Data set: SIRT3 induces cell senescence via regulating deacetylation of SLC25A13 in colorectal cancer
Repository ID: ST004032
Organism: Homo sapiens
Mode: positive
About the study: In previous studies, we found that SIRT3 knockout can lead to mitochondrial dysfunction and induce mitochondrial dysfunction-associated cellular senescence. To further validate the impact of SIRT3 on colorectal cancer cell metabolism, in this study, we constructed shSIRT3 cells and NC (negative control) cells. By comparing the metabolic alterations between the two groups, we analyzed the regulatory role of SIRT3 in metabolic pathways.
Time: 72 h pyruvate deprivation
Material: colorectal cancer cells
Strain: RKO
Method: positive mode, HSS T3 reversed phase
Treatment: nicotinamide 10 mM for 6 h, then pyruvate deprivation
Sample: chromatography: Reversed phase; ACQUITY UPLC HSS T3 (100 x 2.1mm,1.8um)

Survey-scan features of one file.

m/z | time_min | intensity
313.2330 | 12.47 | 9.9e5
420.3119 | 12.47 | 7.6e5
272.2569 | 12.48 | 2.8e6
123.0994 | 12.48 | 2.4e6
308.2930 | 12.48 | 9.5e5
147.0971 | 12.48 | 6.0e5
177.1630 | 12.48 | 4.0e5
294.1505 | 12.50 | 5.2e6
121.0281 | 12.50 | 2.5e6
301.1394 | 12.50 | 1.1e6
352.3190 | 12.50 | 7.3e5
338.3398 | 12.51 | 2.5e6
384.3451 | 12.51 | 2.3e6
742.5317 | 12.51 | 1.8e6
832.5793 | 12.51 | 1.8e6
224.1270 | 12.51 | 1.2e6
89.8406 | 12.51 | 3.9e5
283.2616 | 12.53 | 4.5e6
728.5163 | 12.53 | 4.1e6
766.5685 | 12.53 | 3.2e6
530.3194 | 12.53 | 2.9e6
794.5615 | 12.53 | 2.6e6
769.5887 | 12.53 | 2.5e6
790.5675 | 12.53 | 2.4e6
738.5364 | 12.53 | 2.3e6
816.5828 | 12.53 | 2.3e6
714.5365 | 12.53 | 2.2e6
804.5477 | 12.53 | 1.8e6
375.2733 | 12.53 | 1.8e6
830.5629 | 12.53 | 1.7e6
265.2511 | 12.53 | 1.7e6
370.2755 | 12.53 | 1.6e6
798.5331 | 12.53 | 1.4e6
752.5153 | 12.53 | 1.4e6
814.5671 | 12.53 | 1.4e6
712.5206 | 12.53 | 1.2e6
86.9508 | 12.53 | 1.2e6
764.5522 | 12.53 | 1.2e6
770.5034 | 12.53 | 1.1e6
406.3267 | 12.53 | 1.1e6
324.2879 | 12.53 | 1.0e6
723.5369 | 12.53 | 1.0e6
83.8363 | 12.53 | 9.9e5
856.5786 | 12.53 | 9.3e5
788.5518 | 12.53 | 8.6e5
151.1304 | 12.53 | 7.8e5
86.7269 | 12.53 | 7.3e5
778.5326 | 12.53 | 7.1e5
542.3192 | 12.53 | 7.0e5
854.5616 | 12.53 | 6.6e5
828.5459 | 12.53 | 6.6e5
802.5307 | 12.53 | 5.9e5
86.9493 | 12.53 | 5.8e5
700.4855 | 12.53 | 5.7e5
824.5507 | 12.53 | 5.5e5
83.8349 | 12.53 | 5.5e5
840.5822 | 12.53 | 5.0e5
841.5857 | 12.53 | 5.0e5
87.0623 | 12.53 | 5.0e5
704.5773 | 12.53 | 5.0e5
842.5960 | 12.53 | 4.9e5
83.9477 | 12.53 | 4.3e5
86.7253 | 12.53 | 4.0e5
491.4544 | 12.53 | 3.5e5
340.2826 | 12.54 | 1.4e6
726.4998 | 12.54 | 1.3e6
404.3137 | 12.54 | 1.2e6
280.2620 | 12.54 | 6.8e5
266.2465 | 12.54 | 4.9e5
416.1529 | 12.54 | 4.4e5
725.5530 | 12.54 | 3.9e5
482.3221 | 12.54 | 3.7e5
753.5855 | 12.54 | 3.7e5
796.5196 | 12.56 | 8.4e5
544.3346 | 12.56 | 4.1e5
372.2910 | 12.57 | 2.7e6
134.0956 | 12.57 | 1.5e6
227.1554 | 12.57 | 7.7e5
401.2888 | 12.57 | 4.0e5
130.1586 | 12.59 | 1.4e6
399.3198 | 12.59 | 9.5e5
214.2155 | 12.60 | 1.6e6
302.2131 | 12.62 | 2.1e6
164.1426 | 12.62 | 1.4e6
352.2285 | 12.62 | 1.2e6
212.1424 | 12.62 | 9.7e5
174.1269 | 12.62 | 7.8e5
138.1020 | 12.62 | 6.7e5
370.3295 | 12.62 | 6.3e5
82.0528 | 12.62 | 3.8e5
89.5068 | 12.63 | 4.2e6
311.3040 | 12.63 | 1.6e6
162.1269 | 12.63 | 1.0e6
466.3270 | 12.63 | 8.4e5
299.2566 | 12.63 | 7.2e5
178.1582 | 12.63 | 5.8e5
176.1426 | 12.63 | 5.5e5
124.0817 | 12.63 | 3.9e5
104.1069 | 12.65 | 2.0e6
374.3011 | 12.65 | 7.2e5
